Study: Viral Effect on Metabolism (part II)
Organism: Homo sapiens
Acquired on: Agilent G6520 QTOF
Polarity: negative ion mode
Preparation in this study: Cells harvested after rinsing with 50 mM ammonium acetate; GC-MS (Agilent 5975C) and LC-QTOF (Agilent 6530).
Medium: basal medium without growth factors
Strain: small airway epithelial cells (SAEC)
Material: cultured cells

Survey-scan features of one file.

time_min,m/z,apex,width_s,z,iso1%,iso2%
26.92,514.296,1.0e3,15,-,-,-
26.92,759.390,8.4e2,21,-,-,-
26.94,464.294,1.3e3,36,-,-,-
26.94,293.177,1.1e3,21,-,-,-
26.94,491.298,1.0e3,16,-,-,-
26.94,279.232,1.0e3,13,-,-,-
26.94,383.121,9.7e2,33,-,-,-
26.94,299.216,8.8e2,31,-,-,-
26.94,350.109,8.4e2,14,-,-,-
26.94,469.264,8.3e2,14,-,-,-
26.94,539.320,8.3e2,6,-,-,-
26.94,375.190,8.0e2,28,-,-,-
26.94,478.310,7.7e2,27,-,-,-
26.96,116.999,1.6e3,76,-,-,-
26.96,580.962,1.2e3,9,-,-,-
26.96,584.335,1.2e3,24,-,-,-
26.96,361.190,1.1e3,25,-,-,-
26.96,429.267,1.0e3,31,-,-,-
26.97,282.250,1.5e3,13,-,-,-
26.97,757.428,1.1e3,44,-,-,-
26.97,337.228,1.0e3,5,-,-,-
26.97,366.233,7.9e2,15,-,-,-
26.99,462.291,1.6e3,10,-,-,-
26.99,254.026,1.6e3,8,-,-,-
26.99,220.065,1.5e3,59,-,-,-
26.99,431.274,1.5e3,43,-,-,-
26.99,457.293,1.4e3,8,-,-,-
26.99,261.128,1.3e3,41,-,-,-
26.99,436.282,1.2e3,14,-,-,-
26.99,401.291,1.2e3,6,-,-,-
26.99,228.204,1.0e3,12,-,-,-
26.99,512.285,1.0e3,12,-,-,-
26.99,481.300,8.7e2,12,-,-,-
26.99,369.101,8.7e2,26,-,-,-
26.99,347.084,7.7e2,11,-,-,-
26.99,349.188,7.4e2,9,-,-,-
27.01,600.379,1.2e3,34,-,-,-
27.01,465.284,1.0e3,12,-,-,-
27.01,171.103,8.7e2,19,-,-,-
27.01,388.133,8.6e2,36,-,-,-
27.01,297.033,8.4e2,8,-,-,-
27.01,269.244,8.0e2,9,-,-,-
27.02,254.023,1.4e3,63,-,-,-
27.02,437.272,1.2e3,16,-,-,-
27.02,254.142,1.0e3,32,-,-,-
27.02,263.107,9.9e2,21,-,-,-
27.02,224.166,9.3e2,65,-,-,-
27.02,548.291,9.0e2,20,-,-,-
27.04,311.170,1.4e3,20,-,-,-
27.04,418.256,1.4e3,23,-,-,-
27.04,446.274,1.3e3,45,-,-,-
27.04,195.033,1.1e3,66,-,-,-
27.04,321.197,8.5e2,37,-,-,-
27.04,145.033,8.1e2,26,-,-,-
27.06,624.400,1.5e3,9,-,-,-
27.06,286.048,1.3e3,38,-,-,-
27.06,318.149,1.3e3,71,-,-,-
27.06,130.995,1.2e3,10,-,-,-
27.06,538.329,1.1e3,30,-,-,-
27.07,621.353,1.2e3,40,-,-,-
27.07,474.282,1.1e3,18,-,-,-
27.07,350.116,8.9e2,9,-,-,-
27.07,325.183,8.2e2,10,-,-,-
27.09,115.077,9.6e2,27,-,-,-
27.09,429.261,9.4e2,13,-,-,-
27.09,337.234,9.1e2,9,-,-,-
27.09,637.363,8.6e2,33,-,-,-
27.09,514.303,8.5e2,13,-,-,-
27.11,624.403,1.2e3,28,-,-,-
27.11,263.042,1.1e3,15,-,-,-
27.11,490.304,1.1e3,11,-,-,-
27.12,232.181,1.1e3,9,-,-,-
27.12,278.155,1.1e3,39,-,-,-
27.14,352.857,9.0e2,29,-,-,-
27.16,418.252,1.4e3,50,-,-,-
27.16,499.275,8.8e2,8,-,-,-
27.16,470.252,8.7e2,17,-,-,-
27.16,356.995,8.5e2,33,-,-,-
27.16,116.074,8.5e2,11,-,-,-
27.16,261.060,7.8e2,24,-,-,-
27.17,194.978,1.1e3,16,-,-,-
27.17,372.110,7.5e2,36,-,-,-
27.19,194.974,1.2e3,10,-,-,-
27.19,477.323,1.1e3,25,-,-,-
27.19,350.111,8.9e2,17,-,-,-
27.19,650.411,8.0e2,18,-,-,-
27.19,539.315,7.6e2,31,-,-,-
27.21,276.048,9.9e2,69,-,-,-
27.21,234.050,7.4e2,18,-,-,-
27.22,301.232,9.5e2,11,-,-,-
27.26,365.110,1.1e3,143,-,-,-
27.26,334.143,9.9e2,40,-,-,-
27.26,445.279,9.9e2,13,-,-,-
27.27,415.271,1.0e3,11,-,-,-
27.27,361.188,8.8e2,5,-,-,-
27.27,601.352,8.8e2,13,-,-,-
27.29,262.074,1.3e3,72,-,-,-
27.29,263.100,9.3e2,10,-,-,-
27.29,235.113,8.7e2,10,-,-,-
27.31,132.996,1.6e3,117,-,-,-
27.31,341.033,1.2e3,7,-,-,-
27.31,436.278,8.8e2,9,-,-,-
27.31,757.427,7.7e2,36,-,-,-
27.32,198.955,9.8e2,26,-,-,-
27.32,325.182,9.1e2,15,-,-,-
27.32,326.022,8.1e2,43,-,-,-
27.32,563.354,8.1e2,40,-,-,-
27.32,171.104,7.8e2,8,-,-,-
27.34,351.095,1.6e3,77,-,-,-
27.34,583.349,1.5e3,8,-,-,-
27.34,417.268,1.3e3,68,-,-,-
27.34,173.077,1.1e3,80,-,-,-
27.34,293.177,1.1e3,7,-,-,-
27.34,436.285,9.1e2,7,-,-,-
27.34,593.335,8.8e2,29,-,-,-
27.36,391.244,1.6e3,80,-,-,-
27.36,490.298,8.1e2,11,-,-,-
27.36,617.354,7.6e2,26,-,-,-
27.37,487.286,1.3e3,17,-,-,-
27.39,462.287,1.1e3,7,-,-,-
27.39,130.996,9.7e2,9,-,-,-
27.39,564.341,9.4e2,28,-,-,-
27.39,297.029,8.0e2,11,-,-,-
27.39,217.103,7.8e2,10,-,-,-
27.41,263.104,9.3e2,12,-,-,-
27.41,211.063,8.1e2,17,-,-,-
27.42,417.271,1.3e3,10,-,-,-
27.42,415.275,8.4e2,7,-,-,-
27.42,352.092,8.0e2,21,-,-,-
27.42,194.059,7.9e2,26,-,-,-
27.44,344.999,1.6e3,14,-,-,-
27.44,235.111,9.8e2,19,-,-,-
27.44,215.035,9.6e2,60,-,-,-
27.46,383.119,8.0e2,20,-,-,-
27.47,369.106,1.1e3,6,-,-,-
27.47,196.905,8.9e2,52,-,-,-
27.49,225.072,1.0e3,6,-,-,-
27.52,448.267,1.4e3,84,-,-,-
27.52,404.232,1.3e3,17,-,-,-
27.52,207.200,1.0e3,19,-,-,-
27.52,138.019,8.5e2,21,-,-,-
27.52,361.187,8.4e2,17,-,-,-
27.54,271.029,1.7e3,33,-,-,-
27.54,489.289,1.2e3,26,-,-,-
27.54,268.155,1.2e3,188,-,-,-
27.54,261.128,1.1e3,15,-,-,-
27.54,288.914,1.0e3,14,-,-,-
27.54,337.898,8.2e2,19,-,-,-
27.56,462.283,8.8e2,46,-,-,-
27.56,366.053,7.9e2,47,-,-,-
27.57,276.223,9.0e2,13,-,-,-
27.57,294.888,7.7e2,22,-,-,-
27.57,369.103,7.5e2,12,-,-,-
27.59,448.270,1.4e3,13,-,-,-
27.59,402.995,9.4e2,46,-,-,-
27.59,185.154,7.8e2,57,-,-,-
27.61,307.011,1.3e3,50,-,-,-
27.61,291.102,1.2e3,53,-,-,-
27.61,134.973,8.5e2,45,-,-,-
27.61,390.966,8.4e2,25,-,-,-
27.62,352.041,1.4e3,9,-,-,-
27.62,236.178,1.1e3,20,-,-,-
27.62,419.263,9.7e2,14,-,-,-
27.62,261.058,9.0e2,30,-,-,-
27.62,477.315,8.3e2,22,-,-,-
27.62,211.068,7.6e2,5,-,-,-
27.64,344.993,1.4e3,15,-,-,-
27.64,117.000,1.2e3,79,-,-,-
27.64,293.890,1.1e3,62,-,-,-
27.64,364.241,1.0e3,16,-,-,-
27.64,326.020,9.3e2,26,-,-,-
27.64,248.050,8.5e2,5,-,-,-
27.64,624.406,8.3e2,7,-,-,-
27.64,210.967,7.5e2,12,-,-,-
27.66,180.993,1.5e3,53,-,-,-
27.66,474.281,9.0e2,23,-,-,-
27.66,269.246,9.0e2,42,-,-,-
27.66,325.181,8.0e2,6,-,-,-
27.66,415.269,7.9e2,17,-,-,-
27.67,311.168,1.1e3,67,-,-,-
27.69,489.295,1.2e3,10,-,-,-
27.69,263.045,1.1e3,9,-,-,-
27.69,402.991,8.7e2,6,-,-,-
27.69,431.274,8.7e2,7,-,-,-
27.69,957.970,7.6e2,44,-,-,-
27.71,215.038,9.4e2,16,-,-,-
27.71,263.099,8.3e2,5,-,-,-
27.71,450.302,8.1e2,7,-,-,-
27.71,233.154,7.5e2,9,-,-,-
27.71,383.125,7.5e2,16,-,-,-
27.72,369.100,7.9e2,14,-,-,-
27.72,278.152,7.6e2,12,-,-,-
27.74,445.279,9.3e2,10,-,-,-
27.74,210.969,8.3e2,7,-,-,-
27.76,408.279,1.6e3,51,-,-,-
27.76,307.008,1.4e3,6,-,-,-
27.76,565.325,1.1e3,61,-,-,-
27.76,214.915,1.0e3,68,-,-,-
27.76,254.024,1.0e3,27,-,-,-
27.76,316.064,8.8e2,33,-,-,-
27.76,112.986,7.9e2,81,-,-,-
27.77,365.239,1.5e3,11,-,-,-
27.77,248.052,9.4e2,7,-,-,-
27.79,130.994,1.2e3,39,-,-,-
27.79,214.913,1.1e3,25,-,-,-
27.79,592.329,1.0e3,28,-,-,-
27.79,274.882,9.0e2,18,-,-,-
27.79,254.140,7.9e2,14,-,-,-
27.79,383.118,7.6e2,6,-,-,-
27.82,261.126,1.2e3,32,-,-,-
27.84,325.183,9.6e2,15,-,-,-
27.84,530.960,8.4e2,15,-,-,-
27.84,457.287,8.4e2,25,-,-,-
27.86,473.285,1.4e3,46,-,-,-
27.86,352.037,1.4e3,61,-,-,-
27.86,608.379,1.1e3,7,-,-,-
27.86,286.101,1.0e3,84,-,-,-
27.87,263.041,1.4e3,7,-,-,-
27.87,404.231,1.1e3,14,-,-,-
27.87,420.252,7.8e2,17,-,-,-
27.89,195.037,1.3e3,13,-,-,-
27.89,625.389,8.2e2,28,-,-,-
27.89,490.309,7.9e2,9,-,-,-
27.91,345.000,1.5e3,33,-,-,-
27.91,257.924,8.7e2,15,-,-,-
27.91,807.997,7.4e2,14,-,-,-
27.92,365.235,1.1e3,9,-,-,-
27.92,236.175,8.1e2,12,-,-,-
27.96,446.276,9.4e2,12,-,-,-
27.96,234.049,7.8e2,28,-,-,-
27.97,341.032,1.2e3,11,-,-,-
27.97,297.152,1.1e3,32,-,-,-
27.97,361.187,9.2e2,14,-,-,-
27.97,176.928,8.7e2,29,-,-,-
27.97,261.126,8.7e2,16,-,-,-
27.97,706.992,8.2e2,70,-,-,-
27.97,337.897,7.4e2,17,-,-,-
27.99,402.998,7.5e2,24,-,-,-
28.01,293.176,1.1e3,72,-,-,-
28.01,138.020,9.7e2,46,-,-,-
28.02,195.033,1.3e3,8,-,-,-
28.02,350.113,7.8e2,17,-,-,-
28.04,198.952,9.8e2,18,-,-,-
28.04,274.881,9.0e2,38,-,-,-
28.06,271.028,1.3e3,25,-,-,-
28.06,352.856,1.1e3,104,-,-,-
28.06,635.360,9.1e2,6,-,-,-
28.07,608.381,1.1e3,91,-,-,-
28.07,430.978,8.0e2,9,-,-,-
28.07,583.343,8.0e2,9,-,-,-
28.07,294.889,7.6e2,16,-,-,-
28.09,325.183,1.1e3,20,-,-,-
28.09,263.102,9.0e2,40,-,-,-
28.09,236.178,8.5e2,11,-,-,-
28.11,195.038,1.2e3,13,-,-,-
28.11,415.258,7.7e2,19,-,-,-
28.12,318.148,1.2e3,118,-,-,-
28.12,254.139,8.5e2,47,-,-,-
28.14,307.011,1.3e3,24,-,-,-
28.14,356.993,1.3e3,168,-,-,-
28.16,306.151,8.4e2,10,-,-,-
28.17,383.120,8.0e2,10,-,-,-
28.19,225.078,1.2e3,43,-,-,-
28.19,286.047,1.0e3,50,-,-,-
28.19,250.983,8.4e2,10,-,-,-
28.19,460.298,8.3e2,12,-,-,-
28.19,116.928,7.8e2,64,-,-,-
28.21,583.346,8.7e2,5,-,-,-
28.21,489.293,8.1e2,7,-,-,-
28.21,234.049,8.0e2,17,-,-,-
28.22,446.274,8.0e2,36,-,-,-
28.24,344.994,1.6e3,9,-,-,-
28.24,476.326,1.2e3,41,-,-,-
28.24,192.905,9.4e2,28,-,-,-
28.26,220.065,1.2e3,94,-,-,-
28.27,402.994,9.4e2,45,-,-,-
28.27,592.325,9.3e2,11,-,-,-
28.27,276.050,7.8e2,25,-,-,-
28.29,417.264,7.7e2,7,-,-,-
28.29,224.167,7.6e2,20,-,-,-
28.31,341.028,1.4e3,84,-,-,-
28.32,196.905,9.5e2,28,-,-,-
28.32,137.937,9.2e2,45,-,-,-
28.32,335.900,8.3e2,17,-,-,-
28.32,487.286,7.7e2,31,-,-,-
28.36,463.290,1.3e3,28,-,-,-
28.36,1015.989,9.0e2,11,1,35,-
28.37,261.125,8.4e2,34,-,-,-
28.39,215.035,9.9e2,43,-,-,-
28.39,257.925,8.3e2,30,-,-,-
28.39,474.840,7.5e2,91,-,-,-
28.41,261.057,1.4e3,39,-,-,-
28.42,444.971,1.3e3,28,-,-,-
28.42,461.295,1.3e3,20,-,-,-
28.42,286.102,1.1e3,46,-,-,-
28.42,530.966,8.8e2,27,-,-,-
28.42,261.128,7.8e2,13,-,-,-
28.44,461.290,1.5e3,58,-,-,-
28.44,334.144,1.1e3,81,-,-,-
28.44,420.243,8.7e2,12,-,-,-
28.46,271.022,1.3e3,8,-,-,-
28.46,396.863,1.1e3,58,-,-,-
28.46,383.126,7.7e2,10,-,-,-
28.46,178.987,7.5e2,13,-,-,-
28.47,250.982,9.7e2,7,-,-,-
28.47,354.853,9.7e2,42,-,-,-
28.47,274.879,9.1e2,14,-,-,-
28.47,583.335,7.8e2,11,1,51,-
28.49,449.284,1.4e3,17,-,-,-
28.49,198.956,9.9e2,28,-,-,-
28.51,351.095,1.5e3,83,-,-,-
28.51,361.191,1.1e3,72,-,-,-
28.52,435.282,1.5e3,16,-,-,-
28.52,132.997,1.5e3,156,-,-,-
28.52,325.183,9.9e2,22,-,-,-
28.52,224.163,7.9e2,10,-,-,-
28.54,473.287,1.2e3,38,-,-,-
28.54,417.270,9.9e2,21,-,-,-
28.59,211.064,1.2e3,57,-,-,-
28.59,194.985,1.1e3,10,-,-,-
28.59,592.324,7.8e2,9,-,-,-
28.59,364.885,7.5e2,17,-,-,-
28.61,195.035,1.2e3,47,-,-,-
28.61,176.927,9.2e2,10,-,-,-
28.61,599.370,7.8e2,9,-,-,-
28.62,352.036,1.2e3,98,-,-,-
28.62,196.996,1.2e3,23,-,-,-
28.62,476.330,7.9e2,11,-,-,-
28.64,234.046,1.0e3,5,-,-,-
28.67,327.018,1.3e3,7,-,-,-
28.67,365.254,1.1e3,8,-,-,-
28.67,345.092,1.1e3,7,-,-,-
28.67,293.174,1.0e3,5,-,-,-
28.67,335.901,8.2e2,63,-,-,-
28.67,462.287,7.5e2,14,-,-,-
28.69,266.150,1.0e3,86,-,-,-
28.69,269.246,8.2e2,31,-,-,-
28.69,236.179,7.4e2,8,-,-,-
28.71,361.192,9.5e2,34,-,-,-
28.71,194.057,8.9e2,39,-,-,-
28.72,327.013,1.2e3,4,-,-,-
28.72,583.341,8.0e2,10,-,-,-
28.74,316.060,9.2e2,23,-,-,-
28.74,183.007,9.2e2,57,-,-,-
28.76,432.260,1.4e3,14,-,-,-
28.76,176.930,7.5e2,14,-,-,-
28.76,134.973,7.4e2,18,-,-,-
28.77,307.012,1.5e3,162,-,-,-
28.77,291.103,1.0e3,24,-,-,-
28.79,435.276,1.1e3,4,-,-,-
28.79,494.965,1.0e3,11,-,-,-
28.81,271.027,1.2e3,34,-,-,-
28.81,418.251,8.1e2,8,-,-,-
28.81,599.376,8.1e2,97,-,-,-
28.82,261.057,1.5e3,43,-,-,-
28.82,297.154,1.4e3,58,-,-,-
28.82,345.088,9.6e2,14,-,-,-
28.82,377.186,8.1e2,13,-,-,-
28.82,263.100,7.9e2,14,-,-,-
28.82,294.889,7.8e2,38,-,-,-
28.82,487.284,7.8e2,9,-,-,-
28.86,234.923,1.2e3,89,-,-,-
28.86,462.278,7.9e2,8,-,-,-
28.86,287.912,7.9e2,49,-,-,-
28.86,306.155,7.6e2,7,-,-,-
28.87,391.243,9.5e2,8,-,-,-
28.87,304.172,8.7e2,11,-,-,-
28.87,145.032,8.6e2,34,-,-,-
28.87,234.051,8.0e2,29,-,-,-
28.89,463.281,9.6e2,9,-,-,-
28.89,417.263,9.2e2,23,-,-,-
28.89,391.236,8.9e2,22,-,-,-
28.91,327.017,1.6e3,6,-,-,-
28.91,138.020,7.6e2,29,-,-,-
28.92,446.273,8.2e2,11,-,-,-
28.92,326.019,7.5e2,34,-,-,-
28.94,196.996,1.1e3,8,-,-,-
28.94,122.033,8.4e2,12,-,-,-
28.96,341.030,1.4e3,38,-,-,-
28.96,418.252,9.1e2,5,-,-,-
28.96,297.027,8.5e2,23,-,-,-
28.96,293.889,7.5e2,40,-,-,-
28.97,129.092,1.0e3,135,-,-,-
28.97,192.904,1.0e3,28,-,-,-
28.97,286.047,8.8e2,39,-,-,-
28.97,213.185,7.5e2,36,-,-,-
28.99,435.280,1.1e3,26,-,-,-
29.01,414.249,1.2e3,6,-,-,-
29.01,291.100,1.1e3,31,-,-,-
29.01,250.978,8.0e2,13,-,-,-
29.01,364.890,7.4e2,22,-,-,-
29.02,691.977,1.6e3,5,-,-,-
29.02,269.246,1.5e3,24,-,-,-
29.02,194.935,1.5e3,10,-,-,-
29.02,339.201,1.5e3,12,-,-,-
29.02,881.025,1.3e3,87,-,-,-
29.02,866.005,1.3e3,4,-,-,-
29.02,262.073,1.3e3,54,-,-,-
29.02,727.991,1.2e3,6,-,-,-
29.02,605.997,1.1e3,77,-,-,-
